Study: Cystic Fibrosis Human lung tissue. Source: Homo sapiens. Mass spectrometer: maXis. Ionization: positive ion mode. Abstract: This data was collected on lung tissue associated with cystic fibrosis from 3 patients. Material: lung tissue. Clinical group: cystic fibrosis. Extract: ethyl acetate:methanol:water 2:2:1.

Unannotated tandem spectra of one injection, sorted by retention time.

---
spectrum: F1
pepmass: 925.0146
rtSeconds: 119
mz_array: [922.0101,923.0096,789.9795,677.9753,565.9675,925.0168]
intensity_array: [1.00,0.38,0.07,0.04,0.04,0.03]

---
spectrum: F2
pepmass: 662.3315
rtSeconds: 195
mz_array: [662.3314,325.1866,308.1601,266.1510,212.1030,184.1058,221.1272,183.1475,424.2187,216.1322,240.1310,627.3201,368.1942,106.0479]
intensity_array: [1.00,0.23,0.21,0.19,0.18,0.16,0.12,0.11,0.11,0.11,0.11,0.10,0.10,0.10]

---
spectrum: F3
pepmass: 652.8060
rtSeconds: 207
mz_array: [652.8049,129.1027,544.2097,226.1194,344.1304,415.1619,147.1133,201.0888,276.1615,258.1450,277.1371,259.1320,245.1278,213.0872]
intensity_array: [1.00,0.36,0.11,0.09,0.08,0.08,0.07,0.07,0.06,0.06,0.06,0.05,0.05,0.05]

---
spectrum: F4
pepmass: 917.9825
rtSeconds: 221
mz_array: [909.4818,909.9673,910.4733,413.1696,215.1400,594.3044,240.1331,694.3756]
intensity_array: [1.00,0.51,0.50,0.39,0.38,0.34,0.30,0.27]

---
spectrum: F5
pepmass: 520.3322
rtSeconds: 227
mz_array: [503.3058,520.3342,504.3098,177.1124,133.0880,127.0864,459.2768,155.0810,197.1293,351.2029,397.2369,248.1583,185.0885,221.1420]
intensity_array: [1.00,0.49,0.35,0.24,0.23,0.13,0.13,0.11,0.08,0.07,0.07,0.06,0.06,0.06]

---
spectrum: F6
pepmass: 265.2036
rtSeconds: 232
mz_array: [265.2033,244.1798,198.1564,235.1740,207.1619,206.1699,256.1978,214.1679,205.1634,126.0895,119.0860,245.1819,107.0864,112.1153]
intensity_array: [1.00,0.62,0.16,0.14,0.08,0.07,0.04,0.04,0.04,0.02,0.02,0.02,0.02,0.02]

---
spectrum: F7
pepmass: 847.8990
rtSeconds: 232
mz_array: [847.9022,129.1035,244.1268,226.1173,262.1393,726.3565,845.4189,409.2099,662.3192,585.2380,537.2949,130.1066,373.1752,840.4206]
intensity_array: [1.00,0.36,0.13,0.13,0.07,0.07,0.05,0.05,0.05,0.04,0.04,0.04,0.04,0.04]

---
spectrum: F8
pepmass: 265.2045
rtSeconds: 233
mz_array: [265.2045,244.1801,198.1558,235.1741,207.1608,206.1715,256.1960,214.1696,205.1631,245.1809,112.1120,161.1316]
intensity_array: [1.00,0.56,0.19,0.15,0.07,0.05,0.04,0.03,0.02,0.02,0.02,0.02]

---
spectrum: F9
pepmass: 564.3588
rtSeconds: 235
mz_array: [129.1027,564.3574,547.3286,120.0797,548.3380,213.0894,226.1199,559.5955,262.1401,442.2276,102.0561,240.1346,247.0735,217.0839]
intensity_array: [1.00,0.71,0.59,0.54,0.46,0.41,0.40,0.34,0.33,0.32,0.32,0.31,0.31,0.28]

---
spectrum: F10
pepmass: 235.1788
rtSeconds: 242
mz_array: [159.0649,160.0691,235.1771]
intensity_array: [1.00,0.14,0.12]

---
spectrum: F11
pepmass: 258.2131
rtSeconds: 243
mz_array: [258.2127,100.1130,249.2092,107.0877,145.1007,98.0980,109.1034,144.0883,119.0842,105.0692,167.0849]
intensity_array: [1.00,0.07,0.03,0.02,0.02,0.02,0.02,0.02,0.02,0.02,0.01]

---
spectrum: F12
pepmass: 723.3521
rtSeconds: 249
mz_array: [129.1027,240.1347,544.2060,226.1174,294.1835,723.3486,244.1273,423.2229,447.1590,237.1224,415.1613,265.1147,209.0932,166.0828]
intensity_array: [1.00,0.68,0.62,0.41,0.39,0.32,0.30,0.29,0.26,0.24,0.24,0.23,0.21,0.21]

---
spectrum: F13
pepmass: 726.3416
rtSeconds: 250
mz_array: [726.3419,129.1033,294.1786,226.1181,240.1348,244.1316,544.2070,295.1889,415.1675,130.1041,213.0898,526.2012,657.2873,241.1327]
intensity_array: [1.00,0.28,0.15,0.15,0.11,0.09,0.09,0.06,0.05,0.05,0.04,0.04,0.04,0.04]

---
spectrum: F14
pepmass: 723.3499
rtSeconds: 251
mz_array: [129.1022,544.2015,294.1813,240.1339,244.1293,226.1205,657.2938,344.1313,213.0895,468.2012,516.1988,365.1817,237.1267,355.1550]
intensity_array: [1.00,0.43,0.36,0.30,0.24,0.20,0.18,0.18,0.16,0.14,0.14,0.11,0.11,0.10]

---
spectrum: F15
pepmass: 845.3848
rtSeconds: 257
mz_array: [845.3873,267.1318,328.1138,245.0782,491.1772,346.1289,166.0841,843.6080,217.0762,816.3836,237.1235,136.0789,509.1832,265.1160]
intensity_array: [1.00,0.40,0.32,0.24,0.22,0.22,0.18,0.16,0.13,0.13,0.12,0.10,0.10,0.10]

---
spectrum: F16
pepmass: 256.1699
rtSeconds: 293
mz_array: [167.0879,152.0635,165.0713,168.0897,166.0774,153.0659]
intensity_array: [1.00,0.39,0.34,0.24,0.16,0.04]

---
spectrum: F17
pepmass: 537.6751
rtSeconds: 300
mz_array: [143.0822,160.0422,518.1691,398.0767,359.1330,302.1172,144.0843,519.1736,177.1110,182.0240,115.0503,531.9960,165.0645,520.1716]
intensity_array: [1.00,0.19,0.18,0.15,0.11,0.10,0.08,0.07,0.05,0.04,0.04,0.04,0.04,0.04]

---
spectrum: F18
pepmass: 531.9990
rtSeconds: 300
mz_array: [143.0820,518.1708,160.0424,359.1340,302.1140,376.0924]
intensity_array: [1.00,0.27,0.17,0.15,0.07,0.03]

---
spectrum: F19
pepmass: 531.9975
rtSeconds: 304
mz_array: [143.0813,160.0421,518.1683,359.1313,115.0511,302.1190,519.1808,274.1194,529.3923]
intensity_array: [1.00,0.21,0.17,0.08,0.07,0.06,0.05,0.04,0.04]

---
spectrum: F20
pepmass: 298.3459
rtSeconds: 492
mz_array: [298.3446,158.1888,186.2217,159.1924,184.2052,187.2207,156.1728]
intensity_array: [1.00,0.16,0.09,0.04,0.03,0.03,0.02]

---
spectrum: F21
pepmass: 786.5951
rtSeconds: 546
mz_array: [184.0726,786.5944,784.5854,783.5630,185.0766,782.5588,124.9968,603.5369,605.5507]
intensity_array: [1.00,0.18,0.16,0.11,0.09,0.07,0.05,0.05,0.04]

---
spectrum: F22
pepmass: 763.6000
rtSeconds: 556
mz_array: [184.0737,760.5795,759.5746,185.0770,186.0784,124.9993,761.5819]
intensity_array: [1.00,0.15,0.11,0.09,0.05,0.05,0.05]

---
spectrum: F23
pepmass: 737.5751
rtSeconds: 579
mz_array: [184.0730,734.5652,735.5683,185.0759,186.0795,124.9987,733.5462,104.1073]
intensity_array: [1.00,0.53,0.23,0.11,0.10,0.08,0.07,0.05]

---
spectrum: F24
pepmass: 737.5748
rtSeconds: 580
mz_array: [184.0737,734.5641,735.5641,185.0763,733.5551,186.0751,124.9993,361.2722]
intensity_array: [1.00,0.27,0.17,0.15,0.09,0.06,0.05,0.04]

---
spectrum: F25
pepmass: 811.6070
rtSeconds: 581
mz_array: [184.0729,808.5859,809.5849,146.9819,807.5732,811.6074,185.0735,625.5342,104.1087,626.5236,669.4462,208.0022,125.0016,627.5361]
intensity_array: [1.00,0.31,0.20,0.19,0.15,0.12,0.10,0.09,0.09,0.08,0.06,0.06,0.06,0.05]

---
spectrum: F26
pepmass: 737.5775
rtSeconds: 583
mz_array: [184.0726,735.5668,734.5625,185.0755,733.5532,186.0797,124.9990]
intensity_array: [1.00,0.32,0.32,0.21,0.13,0.05,0.05]

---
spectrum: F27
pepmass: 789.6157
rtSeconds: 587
mz_array: [184.0744,786.5925,787.6000,185.0760,146.9821,785.5901,186.0761,605.5497]
intensity_array: [1.00,0.20,0.15,0.13,0.08,0.08,0.04,0.04]

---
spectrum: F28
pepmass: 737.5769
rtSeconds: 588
mz_array: [184.0737,734.5674,735.5677,733.5554,186.0763,185.0770,737.5701,105.1069,125.0018]
intensity_array: [1.00,0.30,0.21,0.13,0.10,0.08,0.06,0.04,0.04]

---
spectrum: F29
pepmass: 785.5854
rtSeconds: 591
mz_array: [184.0736,785.5826,185.0766,782.5657,783.5715,125.0014,781.5555,146.9820]
intensity_array: [1.00,0.12,0.08,0.07,0.04,0.03,0.03,0.03]

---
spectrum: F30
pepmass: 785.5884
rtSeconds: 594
mz_array: [184.0740,785.5887,782.5637,783.5707,185.0766,781.5520,146.9823]
intensity_array: [1.00,0.19,0.10,0.07,0.07,0.05,0.05]

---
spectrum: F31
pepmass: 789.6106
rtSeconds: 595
mz_array: [184.0742,185.0762,786.5972,787.5993,785.5864,146.9810,789.6029,125.0017,605.5467]
intensity_array: [1.00,0.14,0.14,0.08,0.07,0.05,0.05,0.04,0.03]

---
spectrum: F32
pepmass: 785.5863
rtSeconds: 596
mz_array: [184.0741,785.5889,185.0753,125.0006,782.5627,783.5663,146.9825]
intensity_array: [1.00,0.11,0.06,0.05,0.04,0.04,0.03]

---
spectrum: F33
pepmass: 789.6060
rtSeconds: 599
mz_array: [184.0732,786.5980,185.0758,787.6004,785.5862,789.6149,279.2658,146.9825,124.9997]
intensity_array: [1.00,0.28,0.13,0.12,0.11,0.08,0.06,0.05,0.05]

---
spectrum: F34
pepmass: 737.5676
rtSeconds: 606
mz_array: [184.0720,735.5654,734.5624,185.0758,733.5469,186.0785,681.4657,125.0001]
intensity_array: [1.00,0.30,0.25,0.19,0.15,0.04,0.04,0.03]

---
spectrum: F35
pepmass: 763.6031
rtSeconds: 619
mz_array: [184.0744,760.5801,759.5682,185.0759,761.5894,186.0778,124.9996]
intensity_array: [1.00,0.14,0.13,0.12,0.08,0.04,0.04]

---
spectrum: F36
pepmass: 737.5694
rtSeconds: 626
mz_array: [184.0728,734.5615,735.5677,733.5520,185.0763,186.0740,125.0015,146.9830]
intensity_array: [1.00,0.26,0.22,0.15,0.15,0.05,0.05,0.04]

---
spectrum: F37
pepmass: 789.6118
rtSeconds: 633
mz_array: [184.0736,786.6002,785.5867,787.6017,185.0756,789.6134,146.9824,125.0003]
intensity_array: [1.00,0.19,0.14,0.11,0.09,0.06,0.05,0.04]

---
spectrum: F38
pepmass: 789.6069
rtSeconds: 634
mz_array: [184.0734,786.5947,787.5999,785.5829,185.0759,789.6176,146.9825,186.0790,125.0004]
intensity_array: [1.00,0.20,0.13,0.12,0.11,0.07,0.06,0.04,0.04]

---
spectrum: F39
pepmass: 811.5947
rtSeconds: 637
mz_array: [184.0724,808.5756,809.5784,146.9808,807.5723,811.5928,185.0784,603.5460,625.4879,626.5160,602.5200,755.5031,627.5363,624.5042]
intensity_array: [1.00,0.39,0.25,0.12,0.09,0.08,0.07,0.06,0.06,0.05,0.05,0.05,0.04,0.04]

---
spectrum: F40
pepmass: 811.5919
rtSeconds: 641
mz_array: [184.0723,808.5698,809.5793,146.9789,811.5970,627.5266,807.5724,525.3638,749.4997,625.5044,185.0760,628.5295,602.5054,750.5082]
intensity_array: [1.00,0.32,0.25,0.11,0.09,0.08,0.06,0.06,0.05,0.05,0.05,0.04,0.04,0.04]

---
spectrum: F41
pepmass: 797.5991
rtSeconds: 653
mz_array: [184.0714,185.0745,793.5807,794.5945,146.9817,605.5397,780.5311,795.5891,125.0003,788.6151,654.5652]
intensity_array: [1.00,0.23,0.13,0.13,0.09,0.08,0.07,0.06,0.06,0.05,0.05]

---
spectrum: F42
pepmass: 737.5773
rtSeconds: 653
mz_array: [184.0716,734.5602,735.5612,733.5524,185.0772,186.0785,146.9841]
intensity_array: [1.00,0.41,0.31,0.11,0.09,0.08,0.03]

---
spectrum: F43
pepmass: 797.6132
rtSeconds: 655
mz_array: [184.0737,185.0751,793.5923,146.9816,797.6017,605.5612,794.5861,795.6036,780.5434,194.9972]
intensity_array: [1.00,0.17,0.11,0.10,0.10,0.09,0.08,0.07,0.07,0.05]

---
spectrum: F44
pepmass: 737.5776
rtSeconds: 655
mz_array: [184.0722,734.5638,735.5630,185.0772,733.5494,125.0013,186.0739,146.9792]
intensity_array: [1.00,0.40,0.29,0.18,0.08,0.05,0.05,0.04]

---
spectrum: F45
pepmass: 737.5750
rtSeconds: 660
mz_array: [184.0738,734.5708,735.5746,185.0771,733.5589,186.0774,125.0004]
intensity_array: [1.00,0.36,0.30,0.11,0.08,0.07,0.06]

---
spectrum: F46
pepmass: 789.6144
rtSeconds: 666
mz_array: [184.0731,786.5941,785.5878,787.5963,789.6173,185.0747,603.5336,125.0006,605.5445,186.0753,146.9834]
intensity_array: [1.00,0.23,0.13,0.12,0.12,0.12,0.08,0.06,0.04,0.04,0.04]

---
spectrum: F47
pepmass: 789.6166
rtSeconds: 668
mz_array: [184.0732,786.5941,785.5903,787.5957,185.0766,789.6150,124.9995,186.0770]
intensity_array: [1.00,0.13,0.09,0.08,0.08,0.05,0.04,0.03]

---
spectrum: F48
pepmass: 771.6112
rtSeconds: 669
mz_array: [184.0731,768.5607,627.5300,767.5800,628.5395,769.5639,756.5694,146.9799,755.5505,771.6010,579.5146,185.0761,757.5627,342.3083]
intensity_array: [1.00,0.26,0.13,0.12,0.10,0.09,0.08,0.07,0.07,0.06,0.06,0.06,0.05,0.05]

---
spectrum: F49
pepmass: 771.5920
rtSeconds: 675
mz_array: [184.0728,768.5781,627.5312,185.0745,628.5287,767.5719,771.6016,769.5672,146.9801,124.9996]
intensity_array: [1.00,0.23,0.16,0.11,0.10,0.09,0.09,0.09,0.07,0.05]

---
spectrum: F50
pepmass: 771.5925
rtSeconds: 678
mz_array: [184.0731,768.5835,769.5884,185.0770,767.5688,627.5264,146.9817,771.5879,341.3047,628.5281,579.5258,124.9999,563.5115]
intensity_array: [1.00,0.23,0.21,0.17,0.06,0.06,0.06,0.05,0.05,0.04,0.04,0.04,0.03]

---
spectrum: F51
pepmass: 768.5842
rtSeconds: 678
mz_array: [184.0733,768.5857,766.5701,185.0780,125.0002,146.9814]
intensity_array: [1.00,0.33,0.11,0.09,0.04,0.04]

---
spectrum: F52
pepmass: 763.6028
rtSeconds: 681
mz_array: [184.0744,760.5847,761.5875,763.6088,759.5819,185.0775,125.0008,186.0774]
intensity_array: [1.00,0.19,0.12,0.10,0.09,0.09,0.06,0.04]

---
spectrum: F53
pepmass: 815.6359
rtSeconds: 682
mz_array: [184.0748,812.6127,811.6019,813.6259,185.0761,812.5386,146.9821]
intensity_array: [1.00,0.18,0.14,0.13,0.12,0.03,0.03]

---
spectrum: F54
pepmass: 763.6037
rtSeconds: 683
mz_array: [184.0737,760.5778,185.0750,759.5746,761.5818,763.6003,186.0757,124.9993]
intensity_array: [1.00,0.16,0.13,0.12,0.06,0.05,0.05,0.04]

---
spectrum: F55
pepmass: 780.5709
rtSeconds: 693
mz_array: [184.0739,780.5675,124.9999,185.0751,778.5358,146.9812]
intensity_array: [1.00,0.11,0.06,0.04,0.04,0.03]

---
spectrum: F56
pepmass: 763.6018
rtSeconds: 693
mz_array: [184.0735,760.5779,761.5836,763.6044,759.5649,185.0759,125.0020,577.5218]
intensity_array: [1.00,0.12,0.10,0.06,0.06,0.05,0.05,0.04]

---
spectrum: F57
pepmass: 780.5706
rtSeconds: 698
mz_array: [184.0726,780.5621,125.0021,185.0764,146.9812]
intensity_array: [1.00,0.11,0.07,0.04,0.04]

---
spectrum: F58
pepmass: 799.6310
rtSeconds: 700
mz_array: [184.0735,796.6103,795.6058,185.0770,797.6170,125.0014,186.0751,195.0064,146.9820,208.0018,166.0598,796.4988,104.1060]
intensity_array: [1.00,0.36,0.31,0.29,0.20,0.09,0.06,0.05,0.04,0.04,0.04,0.04,0.03]

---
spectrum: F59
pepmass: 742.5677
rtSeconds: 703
mz_array: [184.0719,742.5685,603.5309,185.0728,740.5463,604.5280,125.0000]
intensity_array: [1.00,0.15,0.10,0.05,0.05,0.04,0.04]

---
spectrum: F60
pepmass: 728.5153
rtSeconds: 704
mz_array: [184.0729,124.9980,728.5187,713.5862]
intensity_array: [1.00,0.10,0.08,0.06]

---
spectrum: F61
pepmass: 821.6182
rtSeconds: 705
mz_array: [184.0719,818.6027,821.6177,185.0774,806.5743,125.0005,198.9725,817.5597,635.5273]
intensity_array: [1.00,0.14,0.12,0.10,0.07,0.06,0.06,0.06,0.05]

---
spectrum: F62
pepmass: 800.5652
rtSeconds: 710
mz_array: [184.0728,797.6209,185.0758,796.6069,798.6241,186.0776,146.9839,195.0013]
intensity_array: [1.00,0.24,0.16,0.15,0.13,0.11,0.04,0.04]

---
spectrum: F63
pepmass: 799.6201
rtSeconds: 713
mz_array: [184.0738,796.6134,797.6242,795.6078,185.0751,799.6147,797.5167,125.0014]
intensity_array: [1.00,0.29,0.18,0.17,0.07,0.06,0.04,0.03]

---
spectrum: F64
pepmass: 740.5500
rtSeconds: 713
mz_array: [184.0723,124.9983,185.0770,603.5381,740.5546,502.3255,736.5561]
intensity_array: [1.00,0.16,0.14,0.10,0.08,0.08,0.07]

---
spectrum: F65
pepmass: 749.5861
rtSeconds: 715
mz_array: [184.0738,746.5709,747.5718,392.2921,361.2712,185.0757,749.5837,611.5344,745.5882,605.5435,604.5377,389.3033,307.2973,362.2794]
intensity_array: [1.00,0.13,0.13,0.12,0.10,0.09,0.07,0.07,0.06,0.05,0.05,0.03,0.03,0.03]

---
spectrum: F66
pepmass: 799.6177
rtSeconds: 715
mz_array: [184.0735,796.6158,797.6250,795.6019,185.0786,186.0786,125.0021,606.5591,195.0016]
intensity_array: [1.00,0.37,0.35,0.16,0.16,0.09,0.04,0.03,0.03]

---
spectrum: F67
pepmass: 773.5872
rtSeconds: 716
mz_array: [184.0731,773.5852,185.0759,769.5819,186.0788,770.5983,124.9999]
intensity_array: [1.00,0.13,0.10,0.06,0.05,0.05,0.03]

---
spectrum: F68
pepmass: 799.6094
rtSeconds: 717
mz_array: [184.0731,796.6152,795.6080,797.6140,185.0766,799.5986,186.0700]
intensity_array: [1.00,0.23,0.17,0.12,0.12,0.06,0.03]

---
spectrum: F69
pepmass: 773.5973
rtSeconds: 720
mz_array: [184.0751,770.6079,773.5956,771.6147,185.0766,125.0017,769.5989,186.0820]
intensity_array: [1.00,0.16,0.10,0.09,0.09,0.03,0.03,0.03]

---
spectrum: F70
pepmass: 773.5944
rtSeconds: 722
mz_array: [184.0747,770.6058,771.6136,185.0770,773.5961,125.0008,769.5950,104.1054]
intensity_array: [1.00,0.15,0.15,0.13,0.09,0.05,0.05,0.04]

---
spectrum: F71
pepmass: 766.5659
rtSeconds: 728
mz_array: [184.0731,766.5679,762.5867,185.0759,125.0010,186.0800,763.5931,104.1073,627.5272,574.4782,146.9809,764.5881,628.5348]
intensity_array: [1.00,0.08,0.07,0.07,0.06,0.05,0.04,0.04,0.04,0.04,0.04,0.03,0.03]

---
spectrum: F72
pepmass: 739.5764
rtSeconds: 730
mz_array: [184.0739,735.5723,736.5759,185.0763,186.0775,737.5791]
intensity_array: [1.00,0.37,0.27,0.17,0.10,0.09]

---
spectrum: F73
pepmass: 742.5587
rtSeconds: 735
mz_array: [184.0711,125.0007,185.0722,146.9817,742.5487,738.5734,186.0786,603.5305,166.0606,734.5602]
intensity_array: [1.00,0.11,0.10,0.07,0.06,0.06,0.05,0.05,0.05,0.04]

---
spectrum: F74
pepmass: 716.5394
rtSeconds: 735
mz_array: [184.0712,124.9973,185.0752]
intensity_array: [1.00,0.07,0.04]

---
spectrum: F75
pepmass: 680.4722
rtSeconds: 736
mz_array: [663.4451,495.2609,664.4483,551.3226,439.1965,496.2677,552.3255,607.3857,184.0709,665.4491,678.4995,440.1987,608.3867,383.1405]
intensity_array: [1.00,0.83,0.43,0.30,0.29,0.27,0.18,0.16,0.15,0.15,0.12,0.10,0.08,0.07]

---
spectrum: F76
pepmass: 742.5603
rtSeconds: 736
mz_array: [184.0715,742.5638,603.5208,125.0016,146.9765,738.5674,185.0729,186.0817]
intensity_array: [1.00,0.13,0.11,0.09,0.07,0.06,0.06,0.05]

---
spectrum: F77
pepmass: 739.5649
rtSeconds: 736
mz_array: [184.0721,735.5646,736.5668,185.0744,737.5679,186.0751,124.9988]
intensity_array: [1.00,0.33,0.25,0.20,0.10,0.07,0.05]

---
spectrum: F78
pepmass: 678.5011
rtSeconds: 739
mz_array: [663.4479,184.0725,495.2608,678.5013,551.3239,664.4505,439.2023,496.2617,552.3251,607.3828,383.1328,440.2039,185.0747,124.9971]
intensity_array: [1.00,0.76,0.66,0.51,0.36,0.26,0.25,0.24,0.10,0.09,0.08,0.08,0.07,0.06]

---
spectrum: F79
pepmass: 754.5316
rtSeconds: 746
mz_array: [184.0714,754.5327,146.9817,124.9971,185.0734,361.2663,573.4805,551.4993,392.2828,239.2387,752.5455,186.0751,98.9834]
intensity_array: [1.00,0.21,0.13,0.08,0.07,0.06,0.05,0.04,0.04,0.04,0.04,0.04,0.03]

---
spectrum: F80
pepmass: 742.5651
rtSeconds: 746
mz_array: [184.0720,185.0750,550.4811,549.4871,603.5306,195.0004,124.9999,734.5633,186.0756,313.2655]
intensity_array: [1.00,0.09,0.08,0.08,0.07,0.06,0.05,0.04,0.04,0.03]

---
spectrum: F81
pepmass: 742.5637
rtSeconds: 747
mz_array: [184.0723,550.4838,194.9997,742.5583,549.4832,125.0019,551.4866,603.5210]
intensity_array: [1.00,0.15,0.15,0.15,0.15,0.05,0.05,0.04]

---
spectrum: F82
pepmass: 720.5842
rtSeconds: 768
mz_array: [184.0724,720.5806,185.0748,718.5552,186.0738,124.9999]
intensity_array: [1.00,0.32,0.07,0.05,0.04,0.03]

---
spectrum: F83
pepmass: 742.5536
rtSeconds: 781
mz_array: [184.0737,599.5081,742.5580,146.9824,125.0000,550.4900,603.5293,740.5342]
intensity_array: [1.00,0.11,0.09,0.06,0.06,0.06,0.05,0.04]

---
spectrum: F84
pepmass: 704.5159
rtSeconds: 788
mz_array: [184.0716,704.5185,185.0746,125.0005,339.2884,390.2815]
intensity_array: [1.00,0.47,0.11,0.06,0.04,0.04]

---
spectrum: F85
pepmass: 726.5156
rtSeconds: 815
mz_array: [184.0731,124.9998,551.4934]
intensity_array: [1.00,0.05,0.04]

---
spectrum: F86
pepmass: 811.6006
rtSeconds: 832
mz_array: [184.0729,811.6049,808.5873,807.5580,146.9796]
intensity_array: [1.00,0.22,0.11,0.06,0.05]

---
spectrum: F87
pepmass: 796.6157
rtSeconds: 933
mz_array: [184.0739,794.5964,149.1330,124.9963,339.2939]
intensity_array: [1.00,0.11,0.09,0.07,0.05]

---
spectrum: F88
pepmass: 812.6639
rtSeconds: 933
mz_array: [184.0732,810.5969,124.9982,812.6741,184.1015,185.0761,186.0748,810.5038,207.9951,627.5321,809.5884]
intensity_array: [1.00,0.35,0.09,0.09,0.07,0.06,0.05,0.05,0.04,0.04,0.04]

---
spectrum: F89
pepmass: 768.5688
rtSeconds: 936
mz_array: [184.0734,766.5357,768.5688,577.5154,185.0768,625.5235,760.5742,627.5193,725.5540,764.6040,314.2780,313.2700,756.5469,726.5573]
intensity_array: [1.00,0.19,0.18,0.17,0.13,0.12,0.08,0.08,0.07,0.06,0.06,0.06,0.05,0.05]

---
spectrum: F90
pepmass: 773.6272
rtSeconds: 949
mz_array: [184.0731,771.5302,186.0798,770.5942,185.0706,762.5765,146.9784,124.9955,578.5096,769.5436,760.5666]
intensity_array: [1.00,0.11,0.06,0.05,0.05,0.05,0.05,0.05,0.05,0.04,0.04]

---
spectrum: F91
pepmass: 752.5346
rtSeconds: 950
mz_array: [184.0728,146.9792,124.9995,551.4974,750.5441,573.4835,750.5234]
intensity_array: [1.00,0.12,0.07,0.05,0.04,0.04,0.03]
